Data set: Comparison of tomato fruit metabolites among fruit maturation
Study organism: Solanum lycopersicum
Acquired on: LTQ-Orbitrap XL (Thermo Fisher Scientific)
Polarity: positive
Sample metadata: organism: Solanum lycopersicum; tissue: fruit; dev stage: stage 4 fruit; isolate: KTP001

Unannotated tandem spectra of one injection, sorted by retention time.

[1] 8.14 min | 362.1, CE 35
123.0 11
165.0 53
179.9 27
183.0 100
200.0 16
225.0 6
230.9 9
248.9 59
273.0 7
291.0 26
308.8 42
326.9 10
344.7 60

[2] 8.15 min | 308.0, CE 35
178.9 6
201.9 12
209.0 4
243.9 48
244.9 11
265.9 40
279.9 100
290.0 10
291.0 3
307.9 70

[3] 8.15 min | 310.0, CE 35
113.9 5
201.9 5
204.0 9
209.1 4
222.1 4
239.0 12
243.9 15
245.2 5
246.0 31
247.1 3
267.8 42
281.9 100
292.0 10
293.1 19
309.9 70

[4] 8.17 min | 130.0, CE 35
83.8 37
101.9 1
129.9 100

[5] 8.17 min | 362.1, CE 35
123.0 8
164.9 41
179.9 30
182.9 100
200.0 16
225.0 7
230.9 7
248.9 59
266.9 4
273.1 8
291.0 27
309.0 36
326.8 11
344.8 65

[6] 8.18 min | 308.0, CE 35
179.0 7
201.9 18
208.1 6
209.1 4
243.9 64
245.0 12
265.8 42
272.1 3
279.9 100
289.4 3
290.1 10
291.1 3
307.9 98

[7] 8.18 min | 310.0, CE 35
202.0 4
203.9 7
222.0 3
239.0 14
244.0 17
245.3 4
246.0 36
247.0 6
268.0 35
281.9 100
292.0 10
293.1 28
309.9 70

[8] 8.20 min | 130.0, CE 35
83.8 37
129.9 100

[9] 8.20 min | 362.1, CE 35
123.0 9
165.0 43
180.0 33
183.0 100
199.9 17
207.0 3
225.0 6
230.9 9
248.9 65
267.0 3
273.0 9
290.9 28
308.8 44
326.9 10
344.1 12
344.8 69

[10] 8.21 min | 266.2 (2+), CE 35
222.0 25
257.6 100
310.2 25

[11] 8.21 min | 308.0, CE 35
174.9 4
179.0 6
202.0 15
208.0 4
208.9 5
227.0 4
243.9 55
245.0 13
265.8 39
279.9 100
290.0 16
290.8 5
307.9 90

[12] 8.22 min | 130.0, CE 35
83.8 40
129.9 100

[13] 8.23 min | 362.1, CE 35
122.9 8
165.0 38
179.9 30
182.8 100
199.9 20
225.0 7
231.0 7
248.9 59
266.9 3
273.0 9
290.9 27
308.9 44
326.9 10
344.7 78

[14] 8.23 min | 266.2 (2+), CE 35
222.0 27
257.6 100
310.1 23
311.1 3

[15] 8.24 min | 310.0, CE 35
113.9 5
202.0 4
203.8 7
209.0 3
222.1 4
239.1 12
243.9 11
245.9 36
247.0 5
267.9 32
274.1 3
282.0 100
292.0 9
293.2 30
309.9 73

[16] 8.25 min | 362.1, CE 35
122.9 8
164.9 35
180.0 35
183.0 100
200.0 17
224.9 6
231.0 6
248.9 60
266.9 4
273.0 8
290.5 4
291.1 24
308.8 47
326.8 9
344.2 10
344.8 73

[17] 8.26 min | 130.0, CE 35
83.8 38
129.9 100

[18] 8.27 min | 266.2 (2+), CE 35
222.0 25
257.7 100
310.1 23

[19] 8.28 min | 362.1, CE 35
122.9 8
164.9 35
180.0 33
182.9 100
199.9 17
207.1 3
225.0 6
231.0 7
248.9 64
266.9 4
273.0 8
290.9 29
308.3 6
308.9 41
326.9 11
344.2 10
344.8 69

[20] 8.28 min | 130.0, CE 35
83.8 36
129.8 100

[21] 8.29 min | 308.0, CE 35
164.0 5
179.0 4
201.9 17
208.0 3
209.0 4
243.9 60
245.0 19
261.9 5
265.8 51
279.9 100
289.9 14
290.9 7
299.2 4
307.9 90

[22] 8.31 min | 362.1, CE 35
122.9 7
164.9 38
180.0 38
182.9 100
200.0 21
225.0 6
230.9 7
248.9 63
266.9 4
273.0 8
290.9 31
308.9 46
326.9 11
344.3 15
345.0 68

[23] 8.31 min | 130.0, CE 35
83.8 34
129.9 100

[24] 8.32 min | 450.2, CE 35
144.8 4
160.9 8
162.8 7
217.1 13
235.0 13
252.8 46
270.2 22
270.9 98
289.0 5
324.8 100
432.4 4

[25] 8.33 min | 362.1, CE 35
123.0 6
164.9 37
180.0 33
182.9 100
200.0 21
225.1 5
231.0 8
248.9 62
273.0 8
291.0 29
308.3 4
308.9 42
327.0 10
344.2 13
344.8 68

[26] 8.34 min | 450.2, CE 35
145.0 4
160.8 7
162.9 7
171.0 4
217.0 13
235.0 13
252.2 6
252.8 44
270.3 20
270.9 100
288.9 5
324.8 91

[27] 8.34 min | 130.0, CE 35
83.8 37
129.9 100

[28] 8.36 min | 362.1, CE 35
123.0 7
164.9 36
179.9 37
182.9 100
200.0 19
225.0 5
230.9 7
248.9 60
273.1 8
291.0 29
308.8 42
326.9 10
344.1 8
344.8 72

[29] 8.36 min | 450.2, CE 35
144.8 4
160.9 6
163.0 6
217.1 11
235.0 12
252.3 9
253.0 33
270.8 100
288.8 5
324.8 87

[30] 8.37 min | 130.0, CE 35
83.8 40
129.8 100
